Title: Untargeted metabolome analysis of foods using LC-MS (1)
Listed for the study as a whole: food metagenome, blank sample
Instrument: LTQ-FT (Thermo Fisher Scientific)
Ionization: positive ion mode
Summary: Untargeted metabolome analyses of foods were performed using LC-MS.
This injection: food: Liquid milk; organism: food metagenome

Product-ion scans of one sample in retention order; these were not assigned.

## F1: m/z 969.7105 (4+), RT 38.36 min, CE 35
1198.2015 100.00
1231.1813 4.22
898.9362 3.79

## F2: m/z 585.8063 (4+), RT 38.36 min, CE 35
635.9366 100.00
742.1376 62.94
684.1165 38.96
636.6570 36.55
536.0388 27.25
806.6436 25.20
685.5043 20.34
742.9730 15.75
486.4976 15.09
424.5621 14.81
686.1288 14.20
1932.6364 12.01
1993.1898 10.61
429.9935 10.35

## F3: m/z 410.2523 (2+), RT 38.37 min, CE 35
442.3280 100.00
378.1970 79.69
702.4455 33.20
401.3052 11.36
590.2944 4.58

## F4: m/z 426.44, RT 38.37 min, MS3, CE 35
217.1743 100.00
245.0439 92.38
404.0004 67.43
414.5809 33.69
345.3046 25.12
354.3691 18.14
326.1769 12.31
387.6176 12.06
393.1579 11.33
357.5154 11.00
246.0354 10.35
199.4169 7.12
342.2670 7.12
218.3086 6.22

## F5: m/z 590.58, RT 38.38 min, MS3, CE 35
531.9833 100.00
581.5810 39.45
541.0515 36.62
516.8589 28.83
517.4968 23.38
374.2888 14.67
473.3508 13.43
459.7993 12.18
245.1779 8.84
474.4586 8.49
458.4434 7.75
572.4849 7.40
326.1072 6.80
498.9155 6.18

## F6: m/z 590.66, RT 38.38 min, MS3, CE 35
532.0729 100.00
516.8719 52.98
581.6150 52.98
541.0211 46.07
517.6623 31.10
560.3897 22.62
458.5049 17.15
445.3715 13.75
468.4635 13.60
326.1711 10.55
473.1810 10.31
509.0025 9.59
582.4161 9.52
443.3405 9.20

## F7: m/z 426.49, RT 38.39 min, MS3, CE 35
217.1331 100.00
245.0925 90.04
404.0021 78.52
354.1414 26.37
345.7745 19.81
393.4892 18.57
246.0397 11.35
138.1180 10.51
411.4781 9.66
218.0338 9.48
415.0267 8.73
354.8177 8.27
326.0367 7.53
185.9409 6.57

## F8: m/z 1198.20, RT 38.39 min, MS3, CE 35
1165.5640 100.00
1159.5844 40.62
1158.4968 30.35
1152.6633 20.91
1076.5569 13.28
1150.9821 12.29
1110.9099 10.12
1109.6096 9.81
1126.0161 9.66
1070.8347 9.08
1103.5774 7.74
1171.7081 7.51
1116.1873 6.99
1153.7576 5.92

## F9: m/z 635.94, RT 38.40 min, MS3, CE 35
627.4451 100.00
517.9860 79.00
626.7690 41.58
552.6105 25.32
504.2613 24.30
561.5819 22.57
553.4067 18.14
618.9132 16.59
508.8132 15.34
354.6664 10.89
486.8091 9.63
281.2852 9.05
617.8526 7.46
570.6548 6.77

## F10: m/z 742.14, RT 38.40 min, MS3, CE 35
636.2218 100.00
733.3203 41.99
623.9448 31.74
667.7432 26.00
686.4585 11.86
518.0048 8.91
734.1663 8.06
724.4212 7.52
484.9053 6.78
627.5582 6.35
626.8715 3.44
308.1592 3.20

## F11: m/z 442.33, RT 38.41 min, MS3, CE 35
343.3273 100.00
424.3650 78.76
369.2276 60.40
380.3567 28.78
407.3603 23.99
398.4104 23.96
341.3375 22.94
414.3812 21.53
378.4285 21.30
311.2095 16.36
329.3413 13.20
299.0879 11.10
351.1465 9.94
406.4071 9.50

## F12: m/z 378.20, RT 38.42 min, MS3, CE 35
261.1602 100.00
233.0981 20.83
281.2057 10.25
360.1986 5.05

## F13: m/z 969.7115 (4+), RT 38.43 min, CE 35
1198.1783 100.00
1231.2076 4.17

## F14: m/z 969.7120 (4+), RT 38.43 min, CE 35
1198.0769 100.00
1231.1677 5.79
1974.1578 4.37
898.9645 4.16
1165.4373 3.06

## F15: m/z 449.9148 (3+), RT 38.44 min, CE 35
590.5981 100.00
426.5045 99.56
589.6161 60.99
517.0701 56.45
393.7669 37.38
639.1660 15.49
624.9402 8.92
394.4439 7.61
591.5249 6.90
531.9539 6.02
403.9161 5.79

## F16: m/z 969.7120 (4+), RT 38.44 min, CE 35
1198.3528 100.00
1231.3816 4.28
898.9165 4.08

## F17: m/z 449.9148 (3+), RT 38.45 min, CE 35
590.6439 100.00
426.5594 93.55
589.6153 78.81
517.0757 48.88
394.0637 41.65
591.4648 13.64
393.3009 12.70
639.1030 11.71
624.9699 7.44
518.0334 7.35
625.7895 6.87
616.1186 3.88
403.9882 3.63
316.2586 3.17

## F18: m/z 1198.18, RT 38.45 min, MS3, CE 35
1165.5039 100.00
1159.4553 37.28
1158.3805 26.76
1125.6616 23.71
1070.9718 18.23
1152.5135 16.55
1150.8403 15.99
1109.4336 14.56
1153.5323 12.92
1064.6443 8.55
1119.3635 8.07
1076.9500 8.01
1095.3141 7.26
1144.9343 7.21

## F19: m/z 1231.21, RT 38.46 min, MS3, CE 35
1184.0166 100.00
1191.5020 99.07
1198.8442 89.36
1153.2812 63.13
1082.3052 60.84
1158.7955 51.90
1185.7676 44.97
1204.6744 40.94
1097.5244 38.99
1021.6577 38.06
1197.9860 35.16
1132.9963 32.62
1096.8470 30.93
1192.1222 25.32

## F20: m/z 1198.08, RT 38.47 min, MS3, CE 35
1165.4368 100.00
1159.4086 42.55
1158.2793 24.17
1150.6597 19.23
1076.5465 16.31
1109.5784 14.71
1153.4302 11.46
1070.6923 10.23
1146.6193 10.17
1089.4650 8.70
1095.1322 6.86
1125.7241 6.63
1094.2899 5.75
1103.3700 4.66

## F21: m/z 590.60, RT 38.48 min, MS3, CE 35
467.7449 100.00
532.1492 89.11
516.8610 53.61
541.2211 48.95
581.3564 46.00
560.3395 22.90
458.7675 22.34
468.4988 19.73
245.1887 15.43
473.3148 14.84
461.2878 9.56
462.3468 9.32
572.2830 9.19
459.6492 8.18

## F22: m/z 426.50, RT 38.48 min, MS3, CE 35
245.0829 100.00
217.1721 73.73
404.0241 46.12
354.3289 32.50
246.3872 31.35
393.4675 23.43
326.3738 22.57
227.9589 11.20
357.6118 7.81
218.2416 7.43
359.1506 6.44
219.2551 5.25
344.8554 4.94
386.4381 3.10

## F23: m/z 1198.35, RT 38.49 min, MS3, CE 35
1165.5134 100.00
1159.4683 30.86
1158.3489 27.00
1125.9109 22.51
1150.9559 16.31
1070.7378 14.25
1166.2693 14.12
1076.8269 13.90
1153.6465 13.72
1152.3411 11.62
1109.5752 11.46
1050.2112 7.51
1110.5916 6.96
1097.7013 6.95

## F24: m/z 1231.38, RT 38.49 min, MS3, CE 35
1027.5616 100.00
1186.0374 98.10
1151.0292 82.37
1198.4827 79.49
1153.2114 73.83
1109.9620 70.80
523.8126 55.03
880.4681 45.46
1104.2979 40.04
1159.3605 31.37
1160.0789 31.27
1199.1562 27.61
1210.6929 20.87
681.8405 20.12

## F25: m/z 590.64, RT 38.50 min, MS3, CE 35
467.7672 100.00
517.2890 34.03
459.2501 28.25
541.2358 27.88
531.8427 24.24
581.1315 23.79
245.0801 23.03
468.4777 15.41
570.5148 14.93
217.1732 14.37
582.1034 12.32
560.4880 9.73
532.5837 9.66
445.5319 7.91

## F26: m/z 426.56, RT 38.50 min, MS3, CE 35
245.1432 100.00
404.1871 93.99
217.0418 84.81
218.1141 45.53
245.8209 38.13
326.1454 35.01
354.4208 31.84
341.7774 19.65
280.8792 19.25
414.5278 17.10
227.4174 13.34
229.4635 7.51
314.4136 6.64

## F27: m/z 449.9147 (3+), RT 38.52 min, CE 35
589.5984 100.00
393.5972 34.84
590.6785 13.42
426.4897 12.01
517.0964 8.65
625.3110 3.91
171.0205 3.81

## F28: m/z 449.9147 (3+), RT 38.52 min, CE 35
589.6276 100.00
393.5194 32.15
590.6116 23.67
426.5004 12.11
517.0545 6.48
171.0327 5.16
394.6220 3.25
625.1579 3.05

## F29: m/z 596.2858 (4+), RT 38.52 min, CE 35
713.1177 100.00
689.3939 21.68
1995.4669 11.58
651.7617 9.10
613.6823 4.54
714.1874 3.67
707.3729 3.29
247.0008 3.05

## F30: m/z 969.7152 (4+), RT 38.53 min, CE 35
1198.1190 100.00
1978.4042 35.67
1231.3058 5.08
1999.9608 4.88
1947.5341 4.59
1922.2000 4.59
1962.4778 4.56
1992.8263 4.30
898.9989 3.99

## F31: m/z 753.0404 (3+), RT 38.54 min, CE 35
720.6209 100.00
1015.7810 42.24
1994.0428 39.21
677.5947 24.24
714.6937 20.98
966.8311 20.67
675.9754 18.16
883.6082 17.02
644.8624 13.50
671.2487 12.72
907.6079 12.33
710.5295 10.69
626.9334 9.02
1999.9324 8.73

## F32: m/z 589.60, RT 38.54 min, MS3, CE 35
467.4884 100.00
245.1126 25.00
541.1689 19.78
217.1086 16.26
580.3912 10.93
458.6758 8.44
516.8261 6.49
581.0120 4.35
326.0641 3.45
258.1139 3.17

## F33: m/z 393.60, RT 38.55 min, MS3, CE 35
245.0598 100.00
345.1047 81.84
304.8718 71.24
354.3285 36.72
217.0149 23.58
315.1165 16.21
185.8554 13.87
147.0459 12.76
227.0342 12.62
120.1558 10.45
355.8443 8.79
218.2335 3.88
227.9770 3.27
246.0963 3.22

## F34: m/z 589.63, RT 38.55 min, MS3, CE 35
467.4482 100.00
245.0753 36.50
541.1400 26.15
217.1206 23.07
580.6360 20.42
458.4102 9.20
459.3595 5.21
468.4140 4.75
461.3771 4.73
531.8140 4.27
517.0550 3.69
218.2220 3.67
525.3546 3.60
227.1387 3.48

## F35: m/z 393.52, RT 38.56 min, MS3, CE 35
354.5182 100.00
245.1249 53.91
217.1764 45.61
344.9947 27.56
231.1385 17.16
119.9952 13.20
121.1254 10.69
326.3588 9.22
246.0451 4.81
147.3049 4.18
275.9813 4.05
285.4315 3.78
219.1128 3.29

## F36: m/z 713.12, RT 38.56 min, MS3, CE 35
651.6191 100.00
645.7488 54.69
613.4639 24.04
701.1512 19.27
646.5329 18.90
699.1556 8.51
502.5549 6.68
669.7310 5.69
652.4108 5.15
701.8691 4.97
641.9731 4.35
585.9331 3.88
575.0992 3.57
630.6653 3.30

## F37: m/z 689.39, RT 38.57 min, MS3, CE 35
613.4938 100.00
651.6452 8.53
614.3771 8.42
575.5574 6.48
607.5341 6.14
674.2353 5.69
421.0013 3.89

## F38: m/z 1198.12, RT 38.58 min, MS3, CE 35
1165.4597 100.00
1159.4218 21.72
1158.5624 15.64
1119.5400 14.31
1109.1606 11.10
1103.3003 10.13
1150.8010 9.95
1065.0107 9.25
1095.1094 9.05
1127.7386 7.89
1071.1779 6.64
1125.7002 6.35
1166.5122 5.22
791.9592 5.12

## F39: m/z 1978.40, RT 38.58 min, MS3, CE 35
1824.2539 100.00
1972.7175 42.21
1976.5342 33.15
1924.4470 29.81
1959.0940 23.28
1967.1765 22.00
1950.6353 20.92
1939.9666 17.83
1955.9880 14.97
1933.7131 14.06
1876.4780 13.01
1970.7478 12.79
1953.0862 11.80
1944.1240 10.78

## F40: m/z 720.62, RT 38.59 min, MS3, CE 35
644.9123 100.00
638.9691 73.83
671.0239 51.51
677.4535 40.11
680.5471 31.98
626.7285 29.93
627.4304 28.12
676.3765 23.86
581.2847 17.41
678.2999 16.41
618.5339 14.31
671.9062 12.98
617.8817 12.81
566.4604 12.72

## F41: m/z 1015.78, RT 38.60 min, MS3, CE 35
966.8472 100.00
957.7646 19.13
849.1425 9.75
892.3663 8.76
889.0054 7.62
941.0787 7.30
949.6642 6.27
967.8948 5.34
772.5193 4.36
970.6726 3.90
854.0311 3.72
581.3057 3.64
898.1378 3.59
681.5800 3.42

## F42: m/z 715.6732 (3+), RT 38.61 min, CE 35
683.6340 100.00
683.0335 71.39
677.4351 21.30
650.4421 14.71
684.4631 13.32
911.2762 13.26
635.1855 11.45
644.6047 11.28
733.6920 8.72
845.6553 7.95
685.1245 7.34
966.3650 6.95
967.1179 6.69
694.7858 6.32

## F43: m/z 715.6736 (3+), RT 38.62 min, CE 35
683.2856 100.00
677.1718 10.42
684.5363 9.00
650.2939 8.37
911.1047 6.70
845.6380 6.54
694.6216 5.89
1991.4476 5.34
644.5126 3.84
634.8608 3.83
966.9143 3.55
733.3780 3.20
661.5552 3.18
789.9402 3.09

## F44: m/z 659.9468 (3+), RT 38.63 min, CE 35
627.6690 100.00
867.1909 94.14
621.8801 31.32
818.2715 30.00
686.3474 27.73
775.0814 26.20
646.7896 23.00
831.4438 21.84
647.5670 15.20
868.0402 12.22
717.9249 12.07
726.0516 11.76
782.6895 11.64
832.2173 11.42

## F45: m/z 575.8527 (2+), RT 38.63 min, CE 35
810.5620 100.00
923.6744 38.84
811.5878 37.28
1022.6671 19.71
341.3518 17.09
924.7469 16.33
1023.7673 13.81
462.4753 11.59
567.4448 8.32
323.3055 5.44
313.3776 5.15
324.1589 3.45
628.8787 3.33
713.6703 3.31

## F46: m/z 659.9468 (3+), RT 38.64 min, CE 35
867.1083 100.00
627.5250 96.04
831.6102 39.50
621.7526 33.42
646.9627 31.13
686.3585 26.98
818.0037 24.99
782.5748 21.61
774.8210 18.99
1940.3358 18.82
717.8387 17.97
1923.3088 16.35
859.0103 14.72
246.0657 13.83

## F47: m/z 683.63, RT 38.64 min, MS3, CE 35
650.3996 100.00
635.1516 87.21
626.0753 20.79
611.7936 20.36
644.7051 17.57
661.9644 13.68
675.0666 11.63
606.1026 10.77
653.6477 9.18
612.4656 9.08
628.4538 9.03
529.2992 8.58
566.4559 8.45
601.9014 6.96

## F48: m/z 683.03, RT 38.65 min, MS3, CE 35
650.3685 100.00
635.0054 58.94
661.8940 24.11
644.1695 16.80
625.9565 14.65
612.1436 11.43
635.6936 11.34
529.4854 7.81
468.2543 7.29
567.4045 6.96
339.0481 5.92
655.8787 5.81
628.7037 5.49
666.3386 5.16

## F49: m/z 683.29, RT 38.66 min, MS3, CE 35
634.9033 100.00
650.3080 70.56
644.2091 25.73
635.5689 20.62
611.9559 20.00
625.8666 18.90
661.8722 17.26
606.0836 10.61
670.8369 10.30
567.4203 8.80
652.5972 7.21
628.8771 4.99
626.5903 4.33
339.1057 4.09

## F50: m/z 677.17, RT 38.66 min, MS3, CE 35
626.0432 100.00
644.5721 97.75
631.4802 71.00
655.8885 67.29
650.3251 34.94
623.6412 31.98
638.4963 26.20
468.4635 24.88
617.4627 22.19
232.7484 20.67
654.0729 17.21
666.2202 13.44
339.3531 9.48
624.9637 4.92

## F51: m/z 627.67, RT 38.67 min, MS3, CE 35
602.1950 100.00
317.1922 73.97
616.5140 69.48
610.8513 60.16
246.0029 60.01
583.8348 52.64
430.2167 48.80
521.9318 45.04
598.1312 44.07
554.5571 41.06
402.1660 37.60
544.3240 35.99
257.9590 35.23
318.1326 29.00

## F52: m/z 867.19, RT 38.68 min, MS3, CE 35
818.1364 100.00
797.0743 11.04
669.5982 8.76
808.9203 8.28
725.9896 7.45
668.7778 7.35
634.5156 7.34
819.0840 6.90
718.0196 6.38
717.4009 6.13
820.1349 6.01
809.7919 5.19
635.1534 4.33
749.3091 4.17

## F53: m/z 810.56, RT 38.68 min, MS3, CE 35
793.2083 100.00
516.3483 81.59
697.5536 80.27
534.7508 43.29
499.3260 40.84
663.3391 40.38
360.3785 36.50
698.6036 36.13
679.3528 33.03
634.4249 28.20
233.0779 20.40
651.4384 20.23
696.8242 19.58
748.5137 15.75

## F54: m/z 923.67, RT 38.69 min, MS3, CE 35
905.8206 100.00
810.6680 57.08
713.5117 56.35
906.7090 45.26
793.7623 43.82
629.5241 37.99
905.0979 36.45
794.5121 21.66
730.6359 20.42
792.6108 17.52
863.5599 17.10
680.4269 16.91
764.6284 16.52
835.6950 15.12

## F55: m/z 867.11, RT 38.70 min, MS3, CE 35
818.0424 100.00
809.5505 12.67
669.1899 11.42
849.5300 9.76
625.4041 6.16
691.3710 5.43
836.3653 5.29
600.4008 4.39
818.8935 3.07

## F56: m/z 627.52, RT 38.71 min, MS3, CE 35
300.0279 100.00
246.2300 95.80
610.9747 73.14
608.1301 68.07
610.0925 67.92
589.3907 57.47
527.1501 55.27
504.2123 43.75
544.4330 34.91
598.7869 29.91
293.1090 26.39
594.9162 23.25
616.1164 18.46

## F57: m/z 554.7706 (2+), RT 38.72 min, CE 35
694.3373 100.00
415.2363 43.21
904.4879 40.75
452.8317 15.88
695.4017 13.05
438.8592 8.19
905.4965 7.45
536.9109 7.30
892.4812 6.43
205.1237 4.62
443.9866 4.13
416.3162 4.08
188.1235 3.70

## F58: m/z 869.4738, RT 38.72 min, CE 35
737.3506 100.00
699.4214 81.93
624.4410 63.33
719.4605 13.17
852.3826 9.70
709.5327 8.15
607.4506 7.43
606.3560 6.52
596.3644 6.40
682.5721 5.55
525.4371 5.16
834.4266 5.09
567.5237 4.98
851.5721 4.43

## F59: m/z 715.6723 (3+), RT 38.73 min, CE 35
683.6275 100.00
683.0078 80.66
677.2526 26.27
684.5322 16.87
650.3922 15.67
911.1856 13.55
790.2612 11.52
644.4816 11.14
845.6113 10.22
733.7291 10.06
967.1521 8.95
680.4458 7.50
635.4982 7.32
966.2498 7.28

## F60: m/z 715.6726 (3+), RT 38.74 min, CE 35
683.1937 100.00
1978.7312 34.08
684.0776 17.22
1945.9261 14.67
677.3635 11.47
845.6750 9.46
644.5341 8.89
1975.3922 8.33
650.2928 6.79
789.9790 5.86
911.1057 5.53
671.1857 5.29
779.4775 5.21
1937.8453 4.26

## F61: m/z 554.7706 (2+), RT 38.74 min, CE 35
694.3353 100.00
415.3530 52.39
904.5393 34.86
695.4075 26.34
452.9260 19.96
416.3751 11.29
439.0017 10.77
545.8252 10.61
905.5359 10.42
892.4946 8.07
204.9270 5.45
893.5473 4.83
188.0436 3.22
906.5081 3.16

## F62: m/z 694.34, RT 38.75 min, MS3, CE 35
630.4227 100.00
676.3954 90.09
478.3868 28.52
414.2801 18.02
612.4368 17.11
658.3978 16.02
350.0333 11.34
640.4196 8.79
659.3517 6.12
576.5822 5.47
456.3592 5.38
412.6874 4.97
566.4369 4.94
650.4376 4.91

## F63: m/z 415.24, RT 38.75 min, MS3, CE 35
211.0774 100.00
183.0556 27.05
205.0904 15.44
318.2843 14.73
188.0974 3.90

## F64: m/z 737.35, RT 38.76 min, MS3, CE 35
720.5046 100.00
719.4831 93.80
709.4157 55.47
454.3633 46.00
620.4250 40.60
494.1035 40.36
702.4792 36.28
603.4780 22.66
355.2136 18.19
567.5915 17.53
624.5020 16.86
692.3553 9.69
512.1687 9.01
606.4348 8.67

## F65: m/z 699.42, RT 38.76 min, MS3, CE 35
567.3343 100.00
682.3286 49.02
454.3750 36.77
355.2789 20.43
549.3914 14.42
550.1807 7.79
326.9151 7.48
539.5960 7.08
426.2275 3.63
585.0847 3.19
468.2928 3.14

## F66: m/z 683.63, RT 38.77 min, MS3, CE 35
635.1400 100.00
650.3401 67.43
626.1783 39.11
644.4607 21.70
612.6368 14.20
611.8983 12.82
657.6448 10.37
651.1685 10.10
674.8089 8.76
468.1102 8.48
662.5997 7.70
599.4838 7.52
661.8038 7.36
671.6539 7.34

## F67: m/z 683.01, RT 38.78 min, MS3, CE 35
635.1151 100.00
650.2442 74.76
644.1250 22.12
612.0336 16.89
626.1984 15.33
671.2912 11.32
644.7869 10.61
665.5685 9.77
638.5922 6.49
603.0504 5.89
654.1451 5.86
529.4731 5.40
226.0666 4.56
628.6467 4.55

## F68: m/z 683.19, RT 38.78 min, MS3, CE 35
650.3075 100.00
634.8918 74.32
611.9666 39.60
625.9255 32.57
635.4996 22.94
603.0656 22.40
655.8948 18.58
644.0446 17.61
567.2745 16.10
675.2055 15.98
494.8567 12.02
281.1417 11.22
661.9284 10.89
642.8668 8.86

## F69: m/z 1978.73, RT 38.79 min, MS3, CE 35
1933.0713 100.00
1942.1523 72.22
1962.0652 64.94
1975.6675 61.57
1969.8274 28.22
1766.5073 16.88
1927.3489 14.72
1938.4072 13.20
1939.3149 11.34
1957.2507 11.05
1928.5989 10.34
1962.8701 9.53
1839.8335 9.33
1936.3230 8.73

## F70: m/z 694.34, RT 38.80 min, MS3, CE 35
630.4892 100.00
676.3566 57.67
478.2914 41.58
658.3649 25.07
460.3044 14.87
612.3328 12.30
350.2764 8.56
414.3728 7.97
594.5248 5.41
639.9275 4.73
566.3679 4.09
650.4767 3.93
635.4060 3.79
434.4774 3.68

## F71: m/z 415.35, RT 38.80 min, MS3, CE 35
211.0589 100.00
183.0992 22.53
188.0654 14.88
204.9975 10.60
397.1383 5.05
368.9761 4.62
318.2189 4.31

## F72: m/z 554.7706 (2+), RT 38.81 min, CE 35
694.3218 100.00
415.2374 56.64
904.4644 41.33
453.0005 15.15
892.5347 13.02
695.4553 10.59
438.8306 9.91
416.3214 6.20
905.5617 6.04
204.9810 5.49
676.4361 5.46
545.9897 4.32
537.3273 3.03

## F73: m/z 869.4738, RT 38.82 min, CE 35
737.4883 100.00
699.4628 79.79
624.4742 49.32
852.4071 11.38
454.3062 8.67
719.4372 7.26
834.2514 6.38
709.4879 5.73
525.4918 5.65
720.4176 5.52
567.3861 4.21
847.3250 4.14
606.5853 3.96
607.4316 3.44

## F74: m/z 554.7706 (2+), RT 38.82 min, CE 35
694.3541 100.00
415.2917 51.27
904.4929 36.87
695.3818 26.64
452.7823 17.76
905.4922 13.76
439.0054 13.32
416.3911 11.13
546.0292 7.87
205.0607 6.67
892.4405 5.90
453.4183 5.63
893.5016 4.00
188.0396 3.47

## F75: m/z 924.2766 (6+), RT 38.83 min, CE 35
1071.5947 100.00
1962.8749 78.81
1956.4928 69.53
831.8089 68.85
1988.9105 66.26
1083.1299 63.87
1999.9342 63.13
1108.5801 46.68
1913.3148 43.90
872.6038 41.99
909.4091 32.71
954.6826 30.42
950.4170 29.08
1898.7928 29.05

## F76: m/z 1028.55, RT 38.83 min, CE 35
995.7472 100.00
1014.3094 48.73
981.4844 31.08
873.3180 21.40
958.8771 19.58
992.3977 15.89
954.7534 14.20
955.6801 13.44
1011.9152 11.77
961.9385 10.54
1003.9528 10.42
1012.5410 8.81
976.3420 8.78
853.7368 8.75

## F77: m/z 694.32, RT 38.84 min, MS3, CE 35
630.3458 100.00
676.3929 66.31
612.4634 34.42
478.3253 25.24
658.4586 18.52
414.4191 12.30
594.4084 9.31
640.4405 7.78
460.2234 7.04
575.2510 6.23
632.3586 5.80
650.4415 5.23
387.4180 4.20
586.4250 3.73

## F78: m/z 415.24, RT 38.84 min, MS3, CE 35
210.9080 100.00
205.0415 13.96
183.1161 13.94
318.4115 10.82
229.0707 9.67

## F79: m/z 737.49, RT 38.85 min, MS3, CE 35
720.3795 100.00
719.3704 93.51
494.4453 60.84
709.6337 57.81
355.2818 24.67
594.6011 22.47
624.3940 19.56
693.7172 19.53
608.1500 19.29
381.3589 18.97
622.8766 14.54
702.4219 14.40
567.3998 14.00
225.8021 12.76

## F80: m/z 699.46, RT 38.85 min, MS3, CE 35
567.3309 100.00
682.3619 81.64
454.2413 37.72
355.3136 21.61
550.3352 12.13
549.2449 12.01
539.2012 10.97
664.6537 9.70
665.6106 8.77
569.1951 5.29
226.0847 4.72
327.3510 4.70
338.6107 4.05
367.4207 3.69

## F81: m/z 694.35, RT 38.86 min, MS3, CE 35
630.4587 100.00
676.3228 56.45
478.2662 30.15
658.3168 19.74
414.3361 11.21
612.4180 7.93
350.1998 7.62
632.3688 5.74
635.4339 5.23
640.3741 5.09
594.5992 4.46
460.3055 3.78
659.5619 3.63
538.4033 3.41

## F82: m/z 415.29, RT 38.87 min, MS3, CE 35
211.0812 100.00
183.1339 25.05
205.0779 23.23
187.9612 8.22
318.2916 6.14
397.2213 4.80

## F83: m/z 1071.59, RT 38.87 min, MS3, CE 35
925.8436 100.00
855.3385 49.32
779.7361 34.96
441.4230 9.78
1015.9932 7.71

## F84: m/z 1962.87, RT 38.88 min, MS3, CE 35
1960.2844 100.00
1887.4106 68.90
1956.4119 45.00
1885.7556 41.75
1939.2334 37.43
1865.5127 29.52
1947.8997 23.65
1951.9077 23.51
1955.0586 23.18
1840.4138 22.88
1934.2722 15.22
1904.3689 15.09
1961.2488 12.10
1958.5076 11.56

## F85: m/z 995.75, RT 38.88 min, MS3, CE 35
976.1674 100.00
768.7300 19.37
673.8028 10.08
970.1285 9.00
972.7502 6.38
852.4695 6.34
706.6662 6.28
761.5619 5.01
639.1115 4.38

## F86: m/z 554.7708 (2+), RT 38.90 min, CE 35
694.3316 100.00
415.2468 50.44
904.5508 46.51
452.9351 17.52
545.8542 11.42
438.7988 10.75
536.7797 8.69
695.3744 8.65
892.5350 7.91
205.0800 7.06
905.5147 6.62
416.3045 6.32
188.1593 5.12
764.3510 4.99

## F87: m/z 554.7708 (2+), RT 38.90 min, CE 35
694.3375 100.00
415.2871 54.79
904.4160 43.19
695.3342 28.54
905.5674 21.29
452.9385 21.19
438.9037 13.88
545.9157 10.93
416.3333 8.84
205.1280 7.73
892.5583 7.51
188.0844 5.87
893.4616 5.29

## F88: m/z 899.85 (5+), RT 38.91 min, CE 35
1079.2075 100.00
1951.7645 89.65
1061.6399 74.90
863.6362 60.11
1033.1443 40.01
849.4769 28.78
1947.9401 25.51
826.7943 17.20
841.0161 16.27
1009.6692 12.16
1997.3127 11.27
1074.7091 10.38
860.1033 9.94
829.7115 9.52

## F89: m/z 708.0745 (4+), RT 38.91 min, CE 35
684.0580 100.00
1996.2770 9.06
679.8088 6.79
1881.3914 6.21
678.3573 4.32
607.6337 4.07
640.2387 3.14
1967.6791 3.07

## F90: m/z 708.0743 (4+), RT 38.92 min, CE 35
684.0676 100.00
1959.1354 6.34
679.8673 6.04
679.2369 4.70
607.6041 4.57
640.0179 3.67
821.6910 3.67
685.3583 3.32

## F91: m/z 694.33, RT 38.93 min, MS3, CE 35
630.4754 100.00
676.4122 60.84
478.3557 32.40
612.4151 27.69
658.3960 18.10
350.0358 12.59
414.3635 9.69
632.6601 6.55
460.3060 6.13
640.5650 5.01
547.9645 4.28
650.5313 3.49
594.3636 3.18
